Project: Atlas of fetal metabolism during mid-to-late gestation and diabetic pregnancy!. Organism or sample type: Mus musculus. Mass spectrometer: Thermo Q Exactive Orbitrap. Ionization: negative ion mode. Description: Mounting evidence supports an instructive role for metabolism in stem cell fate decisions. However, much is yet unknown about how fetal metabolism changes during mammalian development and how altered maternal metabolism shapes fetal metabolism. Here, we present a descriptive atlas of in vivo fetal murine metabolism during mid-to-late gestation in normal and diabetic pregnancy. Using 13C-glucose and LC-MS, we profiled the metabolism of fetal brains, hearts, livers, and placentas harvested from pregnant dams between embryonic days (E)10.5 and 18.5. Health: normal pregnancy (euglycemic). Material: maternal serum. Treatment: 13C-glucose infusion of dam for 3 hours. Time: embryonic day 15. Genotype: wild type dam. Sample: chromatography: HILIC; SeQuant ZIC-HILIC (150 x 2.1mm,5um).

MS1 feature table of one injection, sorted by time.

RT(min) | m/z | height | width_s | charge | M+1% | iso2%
16.52 | 401.3677 | 3.8e5 | 23 | - | - | -
16.52 | 183.9824 | 3.7e5 | 23 | 1 | 12 | -
16.52 | 293.9185 | 3.6e5 | 23 | - | - | -
16.52 | 359.8900 | 3.2e5 | 20 | - | - | -
16.52 | 908.7019 | 3.1e5 | 27 | - | - | -
16.52 | 389.8755 | 2.3e5 | 17 | - | - | -
16.52 | 140.9322 | 2.0e5 | 40 | - | - | -
16.52 | 162.9035 | 1.8e5 | 27 | - | - | -
16.52 | 462.8660 | 1.8e5 | 20 | - | - | -
16.52 | 183.0234 | 1.5e5 | 27 | - | - | -
16.52 | 332.8994 | 1.5e5 | 27 | - | - | -
16.52 | 400.6544 | 1.4e5 | 20 | - | - | -
16.52 | 140.9821 | 1.2e5 | 23 | - | - | -
16.52 | 84.9891 | 1.2e5 | 43 | - | - | -
16.52 | 560.3133 | 1.1e5 | 23 | 2 | 38 | -
16.52 | 205.0055 | 1.1e5 | 23 | - | - | -
16.52 | 296.9178 | 1.0e5 | 20 | - | - | -
16.52 | 271.9367 | 8.9e4 | 13 | - | - | -
16.52 | 290.9312 | 8.7e4 | 20 | - | - | -
16.52 | 438.8630 | 8.2e4 | 27 | - | - | -
16.52 | 248.9956 | 8.1e4 | 17 | - | - | -
16.52 | 160.9632 | 8.0e4 | 43 | - | - | -
16.52 | 99.0411 | 7.8e4 | 50 | - | - | -
16.52 | 83.7239 | 7.3e4 | 17 | - | - | -
16.52 | 149.9768 | 7.0e4 | 17 | - | - | -
16.52 | 99.0047 | 6.9e4 | 37 | - | - | -
16.52 | 674.7936 | 6.5e4 | 23 | - | - | -
16.52 | 114.9997 | 6.1e4 | 33 | - | - | -
16.52 | 100.2170 | 5.5e4 | 17 | - | - | -
16.52 | 180.9247 | 5.4e4 | 17 | - | - | -
16.52 | 321.9132 | 5.2e4 | 23 | - | - | -
16.52 | 80.9636 | 5.0e4 | 401 | - | - | -
16.52 | 109.9843 | 4.7e4 | 17 | - | - | -
16.58 | 100.9874 | 3.1e5 | 40 | - | - | -
16.58 | 166.9789 | 2.8e5 | 33 | - | - | -
16.58 | 294.9579 | 2.7e5 | 27 | - | - | -
16.58 | 164.9765 | 2.3e5 | 30 | - | - | -
16.58 | 140.9942 | 1.9e5 | 30 | - | - | -
16.58 | 162.9806 | 1.9e5 | 27 | - | - | -
16.58 | 206.9809 | 1.8e5 | 27 | - | - | -
16.58 | 184.9931 | 1.7e5 | 30 | - | - | -
16.58 | 122.9733 | 1.3e5 | 30 | - | - | -
16.58 | 334.8236 | 1.1e5 | 20 | - | - | -
16.58 | 141.0218 | 1.1e5 | 33 | - | - | -
16.58 | 185.0346 | 1.1e5 | 33 | - | - | -
16.58 | 163.0146 | 9.8e4 | 23 | - | - | -
16.58 | 165.0129 | 9.8e4 | 37 | - | - | -
16.58 | 306.9203 | 6.8e4 | 23 | - | - | -
16.58 | 143.9898 | 6.6e4 | 36 | - | - | -
16.63 | 189.0043 | 3.8e5 | 20 | - | - | -
16.63 | 228.8904 | 3.6e5 | 27 | - | - | -
16.63 | 101.0104 | 3.4e5 | 43 | - | - | -
16.63 | 734.7313 | 3.3e5 | 13 | - | - | -
16.63 | 229.0194 | 2.6e5 | 23 | - | - | -
16.63 | 123.9999 | 2.3e5 | 43 | - | - | -
16.63 | 122.9853 | 2.1e5 | 27 | - | - | -
16.63 | 356.3729 | 2.1e5 | 13 | - | - | -
16.63 | 166.9309 | 2.0e5 | 37 | - | - | -
16.63 | 188.9737 | 1.8e5 | 27 | - | - | -
16.63 | 294.8434 | 1.6e5 | 30 | - | - | -
16.63 | 620.7801 | 1.6e5 | 13 | - | - | -
16.63 | 100.9983 | 1.6e5 | 46 | - | - | -
16.63 | 167.0116 | 1.5e5 | 30 | - | - | -
16.63 | 726.7450 | 1.2e5 | 13 | - | - | -
16.63 | 184.9377 | 1.2e5 | 37 | - | - | -
16.63 | 141.0198 | 1.2e5 | 33 | - | - | -
16.63 | 91.2426 | 1.0e5 | 30 | - | - | -
16.63 | 185.0314 | 9.4e4 | 36 | - | - | -
16.63 | 144.9923 | 9.1e4 | 40 | - | - | -
16.63 | 166.9857 | 7.6e4 | 17 | - | - | -
16.63 | 145.0201 | 5.8e4 | 60 | - | - | -
16.69 | 456.8565 | 3.2e5 | 20 | - | - | -
16.69 | 856.6691 | 3.0e5 | 13 | - | - | -
16.69 | 302.8894 | 2.9e5 | 20 | - | - | -
16.69 | 750.7050 | 2.6e5 | 16 | - | - | -
16.69 | 122.9475 | 1.9e5 | 40 | - | - | -
16.69 | 100.9964 | 1.5e5 | 23 | - | - | -
16.69 | 606.7857 | 1.5e5 | 17 | - | - | -
16.69 | 162.9344 | 1.3e5 | 30 | - | - | -
16.69 | 188.9708 | 1.3e5 | 30 | - | - | -
16.69 | 244.8613 | 1.2e5 | 30 | - | - | -
16.69 | 245.0048 | 9.1e4 | 30 | - | - | -
16.69 | 310.8146 | 7.0e4 | 20 | - | - | -
16.75 | 872.6442 | 2.8e5 | 10 | - | - | -
16.75 | 391.8408 | 2.4e5 | 13 | - | - | -
16.75 | 474.8039 | 2.3e5 | 20 | - | - | -
16.75 | 359.8687 | 2.3e5 | 23 | - | - | -
16.75 | 766.6789 | 1.9e5 | 16 | - | - | -
16.75 | 122.9563 | 1.8e5 | 30 | - | - | -
16.75 | 540.7754 | 1.7e5 | 16 | - | - | -
16.75 | 188.9188 | 1.5e5 | 36 | - | - | -
16.75 | 100.9700 | 1.5e5 | 40 | - | - | -
16.75 | 100.9773 | 1.3e5 | 23 | - | - | -
16.75 | 309.8923 | 1.2e5 | 20 | - | - | -
16.75 | 204.8714 | 1.1e5 | 16 | - | - | -
16.75 | 478.8402 | 9.6e4 | 16 | - | - | -
16.75 | 284.8971 | 7.7e4 | 20 | - | - | -
16.75 | 138.9176 | 7.6e4 | 36 | - | - | -
16.75 | 286.9151 | 6.8e4 | 16 | - | - | -
16.75 | 262.9151 | 6.3e4 | 16 | - | - | -
16.80 | 253.9049 | 4.2e5 | 26 | - | - | -
16.80 | 371.8449 | 4.0e5 | 16 | 1 | 32 | -
16.80 | 660.7154 | 3.9e5 | 16 | - | - | -
16.80 | 594.7439 | 3.5e5 | 20 | - | - | -
16.80 | 472.8311 | 3.2e5 | 26 | - | - | -
16.80 | 138.9570 | 3.2e5 | 26 | - | - | -
16.80 | 116.9710 | 2.7e5 | 23 | - | - | -
16.80 | 138.8958 | 2.5e5 | 20 | - | - | -
16.80 | 379.8316 | 2.1e5 | 20 | - | - | -
16.80 | 269.9000 | 2.0e5 | 20 | - | - | -
16.80 | 375.8428 | 1.9e5 | 23 | - | - | -
16.80 | 138.9446 | 1.5e5 | 33 | - | - | -
16.80 | 888.6173 | 1.4e5 | 16 | - | - | -
16.80 | 518.7940 | 1.4e5 | 16 | - | - | -
16.80 | 203.9277 | 1.4e5 | 20 | - | - | -
16.80 | 494.8138 | 1.3e5 | 16 | - | - | -
16.80 | 122.9747 | 1.3e5 | 43 | - | - | -
16.80 | 116.9527 | 1.3e5 | 36 | - | - | -
16.80 | 182.8633 | 1.3e5 | 20 | - | - | -
16.80 | 350.8934 | 1.1e5 | 23 | - | - | -
16.80 | 415.8350 | 1.0e5 | 13 | - | - | -
16.80 | 138.9283 | 1.0e5 | 16 | - | - | -
16.80 | 272.8999 | 9.6e4 | 16 | - | - | -
16.80 | 206.9275 | 8.4e4 | 20 | - | - | -
16.80 | 189.9310 | 6.9e4 | 26 | - | - | -
16.80 | 399.8278 | 6.8e4 | 13 | - | - | -
16.80 | 182.9459 | 5.6e4 | 20 | - | - | -
16.86 | 269.8790 | 3.9e5 | 26 | - | - | -
16.86 | 440.8007 | 2.8e5 | 16 | - | - | -
16.86 | 204.9219 | 2.3e5 | 23 | - | - | -
16.86 | 676.6892 | 2.2e5 | 16 | - | - | -
16.86 | 309.8713 | 2.1e5 | 23 | - | - | -
16.86 | 490.7781 | 1.9e5 | 16 | - | - | -
16.86 | 610.7171 | 1.9e5 | 20 | - | - | -
16.86 | 556.7494 | 1.7e5 | 16 | - | - | -
16.86 | 181.9459 | 1.6e5 | 26 | - | - | -
16.86 | 638.7335 | 1.6e5 | 16 | - | - | -
16.86 | 782.6534 | 1.5e5 | 13 | - | - | -
16.86 | 510.7875 | 1.5e5 | 20 | - | - | -
16.86 | 654.7072 | 1.5e5 | 20 | - | - | -
16.86 | 204.9312 | 1.5e5 | 13 | - | - | -
16.86 | 534.7676 | 1.5e5 | 23 | - | - | -
16.86 | 798.6272 | 1.3e5 | 20 | - | - | -
16.86 | 204.8996 | 1.2e5 | 23 | - | - | -
16.86 | 100.9909 | 1.1e5 | 40 | - | - | -
16.86 | 616.7514 | 1.1e5 | 23 | - | - | -
16.86 | 904.5914 | 1.1e5 | 13 | - | - | -
16.86 | 506.7517 | 1.1e5 | 20 | - | - | -
16.86 | 224.8821 | 1.0e5 | 30 | - | - | -
16.86 | 180.9506 | 1.0e5 | 36 | - | - | -
16.86 | 146.9851 | 9.6e4 | 53 | - | - | -
16.86 | 220.7974 | 9.6e4 | 33 | - | - | -
16.86 | 596.7422 | 8.9e4 | 16 | - | - | -
16.86 | 501.7692 | 8.6e4 | 16 | - | - | -
16.86 | 180.9306 | 8.3e4 | 23 | - | - | -
16.86 | 116.9491 | 8.3e4 | 30 | - | - | -
16.86 | 260.9237 | 8.0e4 | 30 | - | - | -
16.86 | 220.9432 | 7.4e4 | 16 | - | - | -
16.86 | 920.5646 | 7.3e4 | 13 | - | - | -
16.91 | 244.9301 | 4.2e5 | 29 | - | - | -
16.91 | 504.7536 | 3.6e5 | 23 | - | - | -
16.91 | 488.8056 | 3.1e5 | 23 | - | - | -
16.91 | 115.9739 | 2.8e5 | 30 | - | - | -
16.91 | 466.7594 | 2.7e5 | 26 | - | - | -
16.91 | 138.9585 | 2.7e5 | 40 | - | - | -
16.91 | 138.9232 | 2.5e5 | 30 | - | - | -
16.91 | 204.8824 | 2.5e5 | 30 | - | - | -
16.91 | 158.9485 | 2.4e5 | 36 | - | - | -
16.91 | 360.8344 | 2.2e5 | 26 | - | - | -
16.91 | 586.6992 | 2.2e5 | 23 | - | - | -
16.91 | 406.8218 | 2.1e5 | 23 | - | - | -
16.91 | 204.9886 | 1.8e5 | 36 | - | - | -
16.91 | 428.8034 | 1.7e5 | 20 | - | - | -
16.91 | 100.9805 | 1.6e5 | 29 | - | - | -
16.91 | 526.7616 | 1.6e5 | 23 | - | - | -
16.91 | 632.7254 | 1.6e5 | 16 | - | - | -
16.91 | 163.9351 | 1.4e5 | 33 | - | - | -
16.91 | 550.7413 | 1.3e5 | 20 | - | - | -
16.91 | 98.9470 | 1.3e5 | 33 | - | - | -
16.91 | 572.7231 | 1.3e5 | 16 | - | - | -
16.91 | 692.6628 | 1.3e5 | 20 | - | - | -
16.91 | 194.9064 | 1.2e5 | 27 | - | - | -
16.91 | 390.8482 | 1.1e5 | 23 | - | - | -
16.91 | 520.7273 | 1.1e5 | 33 | - | - | -
16.91 | 182.9213 | 1.0e5 | 26 | - | - | -
16.91 | 626.6911 | 1.0e5 | 13 | - | - | -
16.91 | 116.9656 | 9.6e4 | 23 | - | - | -
16.91 | 566.7154 | 9.2e4 | 23 | - | - | -
16.91 | 271.8770 | 7.9e4 | 16 | - | - | -
16.91 | 456.7747 | 7.5e4 | 23 | - | - | -
16.91 | 159.9637 | 7.2e4 | 33 | - | - | -
16.91 | 708.6367 | 7.2e4 | 23 | - | - | -
16.91 | 180.9869 | 7.1e4 | 26 | - | - | -
16.91 | 612.7161 | 6.7e4 | 20 | - | - | -
16.91 | 588.7615 | 6.3e4 | 16 | - | - | -
16.91 | 200.9710 | 4.1e4 | 26 | - | - | -
16.96 | 116.9434 | 3.6e5 | 23 | - | - | -
16.96 | 382.8419 | 2.8e5 | 30 | - | - | -
16.96 | 204.8787 | 2.8e5 | 26 | - | - | -
16.96 | 203.9068 | 2.3e5 | 30 | - | - | -
16.96 | 366.8670 | 2.3e5 | 29 | - | - | -
16.96 | 400.7881 | 2.1e5 | 30 | - | - | -
16.96 | 116.9623 | 2.1e5 | 40 | - | - | -
16.96 | 220.8492 | 1.8e5 | 20 | - | - | -
16.96 | 100.9880 | 1.7e5 | 57 | - | - | -
16.96 | 138.9347 | 1.7e5 | 30 | - | - | -
16.96 | 182.9020 | 1.5e5 | 30 | - | - | -
16.96 | 220.8971 | 1.4e5 | 23 | - | - | -
16.96 | 670.6815 | 1.2e5 | 16 | - | - | -
16.96 | 160.9255 | 1.2e5 | 23 | - | - | -
16.96 | 648.6991 | 1.0e5 | 23 | - | - | -
16.96 | 588.6974 | 9.0e4 | 23 | - | - | -
16.96 | 602.6729 | 8.6e4 | 37 | - | - | -
16.96 | 256.8687 | 7.6e4 | 27 | - | - | -
16.96 | 626.7173 | 7.4e4 | 26 | - | - | -
16.96 | 198.8727 | 6.8e4 | 33 | - | - | -
16.96 | 138.9473 | 6.2e4 | 26 | - | - | -
16.96 | 260.9895 | 5.7e4 | 23 | - | - | -
16.96 | 362.8326 | 5.7e4 | 13 | - | - | -
16.96 | 604.7353 | 5.4e4 | 20 | - | - | -
16.96 | 280.8485 | 5.0e4 | 20 | - | - | -
17.02 | 480.7352 | 3.3e5 | 40 | - | - | -
17.02 | 254.8705 | 3.2e5 | 33 | - | - | -
17.02 | 138.9214 | 3.1e5 | 30 | - | - | -
17.02 | 138.9827 | 2.4e5 | 26 | - | - | -
17.02 | 564.7171 | 2.2e5 | 37 | - | - | -
17.02 | 285.8527 | 2.2e5 | 30 | - | - | -
17.02 | 504.7796 | 2.1e5 | 30 | - | - | -
17.02 | 218.9125 | 1.7e5 | 37 | - | - | -
17.02 | 422.7957 | 1.6e5 | 33 | - | - | -
17.02 | 141.9719 | 1.6e5 | 46 | - | - | -
17.02 | 138.8980 | 1.6e5 | 17 | - | - | -
17.02 | 242.8938 | 1.6e5 | 30 | - | - | -
17.02 | 444.7775 | 1.5e5 | 23 | - | - | -
17.02 | 182.9951 | 1.4e5 | 36 | - | - | -
17.02 | 100.9581 | 1.4e5 | 20 | - | - | -
17.02 | 220.9721 | 1.4e5 | 27 | - | - | -
17.02 | 262.9026 | 1.3e5 | 33 | - | - | -
17.02 | 482.7334 | 1.3e5 | 33 | - | - | -
17.02 | 204.8370 | 1.1e5 | 13 | - | - | -
17.02 | 204.9461 | 1.1e5 | 29 | - | - | -
17.02 | 220.8948 | 1.1e5 | 23 | - | - | -
17.02 | 182.9539 | 9.9e4 | 64 | - | - | -
17.02 | 325.8449 | 9.5e4 | 23 | - | - | -
17.02 | 122.9310 | 9.4e4 | 10 | - | - | -
17.02 | 580.6910 | 9.3e4 | 37 | - | - | -
17.02 | 391.8167 | 8.5e4 | 20 | - | - | -
17.02 | 506.7774 | 7.8e4 | 23 | - | - | -
17.02 | 542.7354 | 7.7e4 | 37 | - | - | -
17.02 | 138.9619 | 7.2e4 | 33 | - | - | -
17.02 | 376.8083 | 6.9e4 | 23 | - | - | -
17.02 | 182.8666 | 6.9e4 | 26 | - | - | -
17.02 | 198.9127 | 5.1e4 | 13 | - | - | -
17.02 | 298.8751 | 4.2e4 | 33 | - | - | -
17.07 | 172.9244 | 3.3e5 | 37 | - | - | -
17.07 | 116.9912 | 3.1e5 | 33 | - | - | -
17.07 | 360.7957 | 2.5e5 | 33 | - | - | -
17.07 | 116.9536 | 2.0e5 | 43 | - | - | -
17.07 | 414.7639 | 1.6e5 | 37 | - | - | -
17.07 | 398.8160 | 1.5e5 | 33 | - | - | -
17.07 | 300.8581 | 1.4e5 | 30 | - | - | -
17.07 | 97.9822 | 1.3e5 | 43 | - | - | -
17.07 | 72.9747 | 1.2e5 | 33 | - | - | -
17.07 | 520.7532 | 1.1e5 | 33 | - | - | -
17.07 | 72.9846 | 1.0e5 | 33 | - | - | -
17.07 | 116.9745 | 1.0e5 | 50 | - | - | -
17.07 | 161.0014 | 9.8e4 | 37 | - | - | -
17.07 | 182.9702 | 8.4e4 | 51 | - | - | -
17.07 | 116.9636 | 7.0e4 | 27 | - | - | -
17.07 | 116.9663 | 6.0e4 | 27 | - | - | -
17.07 | 460.7516 | 5.5e4 | 27 | - | - | -
17.07 | 522.7256 | 5.0e4 | 20 | - | - | -
17.07 | 154.9340 | 4.7e4 | 27 | - | - | -
17.07 | 154.9648 | 4.5e4 | 30 | - | - | -
17.13 | 116.9719 | 3.6e5 | 30 | - | - | -
17.13 | 292.8264 | 3.3e5 | 33 | - | - | -
17.13 | 116.9451 | 3.0e5 | 13 | - | - | -
17.13 | 116.9545 | 1.9e5 | 37 | - | - | -
17.13 | 458.7537 | 1.6e5 | 33 | - | - | -
17.13 | 177.9299 | 1.6e5 | 37 | - | - | -
17.13 | 220.8526 | 1.3e5 | 33 | - | - | -
17.13 | 216.9296 | 9.3e4 | 46 | - | - | -
17.13 | 160.9270 | 9.0e4 | 13 | - | - | -
17.13 | 160.9548 | 6.9e4 | 30 | - | - | -
17.13 | 416.7620 | 5.5e4 | 27 | - | - | -
17.13 | 198.8751 | 5.3e4 | 17 | - | - | -
17.13 | 232.9038 | 5.0e4 | 30 | - | - | -
17.13 | 558.7091 | 4.4e4 | 23 | - | - | -
17.13 | 184.9871 | 4.3e4 | 37 | - | - | -
17.13 | 119.0001 | 4.3e4 | 20 | - | - | -
17.13 | 642.6909 | 4.1e4 | 30 | - | - | -
17.13 | 724.6101 | 3.9e4 | 30 | - | - | -
17.18 | 116.9238 | 2.9e5 | 36 | - | - | -
17.18 | 436.7715 | 1.5e5 | 27 | - | - | -
17.18 | 182.9366 | 1.4e5 | 190 | - | - | -
17.18 | 182.9906 | 1.2e5 | 111 | - | - | -
17.18 | 374.7716 | 1.1e5 | 30 | - | - | -
17.18 | 294.8243 | 1.1e5 | 30 | - | - | -
17.18 | 496.7092 | 9.6e4 | 34 | - | - | -
17.18 | 116.9401 | 9.1e4 | 17 | - | - | -
17.18 | 159.0048 | 7.1e4 | 43 | - | - | -
17.18 | 198.9341 | 6.5e4 | 30 | - | - | -
17.18 | 360.8603 | 5.1e4 | 30 | - | - | -
17.18 | 198.8279 | 4.8e4 | 27 | - | - | -
17.18 | 174.9226 | 4.5e4 | 27 | - | - | -
17.18 | 236.8999 | 4.2e4 | 17 | - | - | -
17.18 | 376.7697 | 4.0e4 | 17 | - | - | -
17.18 | 400.8140 | 3.5e4 | 20 | - | - | -
17.18 | 150.9578 | 3.4e4 | 34 | - | - | -
17.18 | 536.7275 | 3.3e4 | 17 | - | - | -
17.18 | 160.9204 | 3.1e4 | 20 | - | - | -
17.18 | 553.7261 | 2.7e4 | 17 | - | - | -
17.18 | 118.9702 | 2.7e4 | 20 | - | - | -
17.24 | 338.8137 | 1.8e5 | 33 | - | - | -
17.24 | 160.9696 | 1.1e5 | 40 | - | - | -
17.24 | 240.8560 | 7.3e4 | 33 | - | - | -
17.24 | 438.7695 | 5.9e4 | 27 | - | - | -
17.24 | 202.9165 | 4.5e4 | 37 | - | - | -
17.24 | 582.6894 | 4.5e4 | 23 | - | - | -
17.24 | 498.7072 | 3.4e4 | 27 | - | - | -
17.30 | 183.0286 | 1.2e5 | 50 | - | - | -
17.30 | 72.9612 | 7.1e4 | 37 | - | - | -
17.30 | 194.9476 | 5.8e4 | 44 | - | - | -
17.30 | 664.6729 | 5.6e4 | 30 | - | - | -
17.30 | 72.9704 | 4.5e4 | 20 | - | - | -
17.30 | 72.9520 | 4.4e4 | 37 | - | - | -
17.30 | 185.0264 | 4.1e4 | 34 | - | - | -
17.30 | 702.6285 | 4.0e4 | 20 | - | - | -
17.30 | 495.7615 | 3.3e4 | 20 | - | - | -
17.30 | 618.6469 | 3.3e4 | 17 | - | - | -
17.30 | 666.6703 | 2.8e4 | 17 | - | - | -
17.30 | 503.7478 | 2.7e4 | 17 | - | - | -
17.30 | 786.6105 | 2.6e4 | 23 | - | - | -
17.30 | 726.6081 | 2.3e4 | 13 | - | - | -
17.35 | 116.9252 | 2.0e5 | 47 | - | - | -
17.35 | 161.0031 | 6.7e4 | 24 | - | - | -
17.35 | 160.8949 | 4.6e4 | 41 | - | - | -
17.35 | 824.5656 | 2.4e4 | 13 | - | - | -
17.35 | 688.6528 | 2.4e4 | 20 | - | - | -
17.41 | 182.9711 | 8.3e4 | 189 | - | - | -
17.41 | 545.7391 | 3.2e4 | 17 | - | - | -
17.41 | 182.9499 | 3.0e4 | 45 | - | - | -
17.41 | 266.0094 | 2.8e4 | 31 | - | - | -
17.47 | 160.9714 | 4.9e4 | 10 | - | - | -
17.47 | 445.7830 | 2.6e4 | 24 | - | - | -
17.47 | 281.2472 | 2.0e4 | 24 | - | - | -
17.47 | 672.6802 | 1.8e4 | 21 | - | - | -
17.52 | 72.9851 | 3.2e4 | 24 | - | - | -
17.52 | 487.7749 | 2.7e4 | 31 | - | - | -
17.52 | 754.6628 | 1.9e4 | 17 | - | - | -
17.52 | 144.9552 | 1.5e4 | 46 | - | - | -
17.58 | 457.7738 | 2.8e4 | 21 | - | - | -
17.58 | 631.6937 | 2.0e4 | 17 | - | - | -
17.58 | 776.6454 | 2.0e4 | 82 | - | - | -
17.58 | 437.7968 | 2.0e4 | 35 | - | - | -
17.58 | 800.6257 | 2.0e4 | 64 | - | - | -
17.58 | 129.9986 | 1.3e4 | 42 | - | - | -
17.64 | 182.8974 | 1.1e5 | 109 | - | - | -
17.64 | 676.6892 | 7.1e4 | 64 | - | - | -
17.64 | 184.8932 | 3.7e4 | 160 | - | - | -
17.64 | 920.5643 | 3.6e4 | 67 | - | - | -
17.64 | 684.6754 | 2.8e4 | 14 | - | - | -
17.64 | 509.7564 | 2.4e4 | 60 | - | - | -
17.64 | 612.7155 | 2.1e4 | 25 | - | - | -
17.64 | 479.7877 | 2.1e4 | 31 | - | - | -
17.64 | 185.9696 | 2.1e4 | 28 | - | - | -
17.64 | 665.6981 | 1.7e4 | 21 | - | - | -
17.64 | 407.8144 | 1.5e4 | 67 | - | - | -
17.64 | 144.9278 | 1.4e4 | 35 | - | - | -
17.69 | 440.8008 | 1.1e5 | 64 | 1 | 35 | -
17.69 | 904.5912 | 4.9e4 | 61 | - | - | -
17.69 | 501.7696 | 3.6e4 | 61 | - | - | -
17.69 | 387.8192 | 3.2e4 | 67 | - | - | -
17.69 | 615.7201 | 3.0e4 | 53 | - | - | -
17.69 | 182.9817 | 2.6e4 | 35 | - | - | -
17.69 | 380.8316 | 2.2e4 | 53 | - | - | -
17.69 | 623.7068 | 2.1e4 | 64 | - | - | -
17.69 | 138.9688 | 1.6e4 | 68 | - | - | -
17.75 | 782.6532 | 6.2e4 | 57 | - | - | -
17.75 | 638.7339 | 4.3e4 | 61 | - | - | -
17.75 | 668.7023 | 2.7e4 | 39 | - | - | -
17.75 | 760.6706 | 2.7e4 | 57 | - | - | -
17.75 | 616.7515 | 2.6e4 | 28 | - | - | -
17.75 | 702.7060 | 2.5e4 | 50 | - | - | -
17.75 | 433.3156 | 1.7e4 | 47 | - | - | -
17.75 | 694.7214 | 1.7e4 | 32 | - | - | -
17.75 | 367.8456 | 1.6e4 | 75 | - | - | -
17.75 | 193.1065 | 1.2e4 | 36 | - | - | -
17.81 | 162.9588 | 1.8e5 | 71 | - | - | -
17.81 | 538.7775 | 1.5e5 | 57 | - | - | -
17.81 | 554.7514 | 1.4e5 | 71 | - | - | -
17.81 | 516.7956 | 1.1e5 | 60 | - | - | -
17.81 | 660.7156 | 9.9e4 | 53 | 1 | 18 | -
17.81 | 391.8413 | 5.4e4 | 50 | - | - | -
17.81 | 493.7827 | 4.9e4 | 53 | 1 | 34 | -
17.81 | 652.7287 | 3.1e4 | 35 | - | - | -
17.81 | 622.7595 | 2.7e4 | 39 | - | - | -
17.81 | 94.9691 | 2.3e4 | 86 | - | - | -
17.81 | 471.8010 | 2.3e4 | 53 | - | - | -
17.81 | 421.8232 | 2.2e4 | 46 | - | - | -
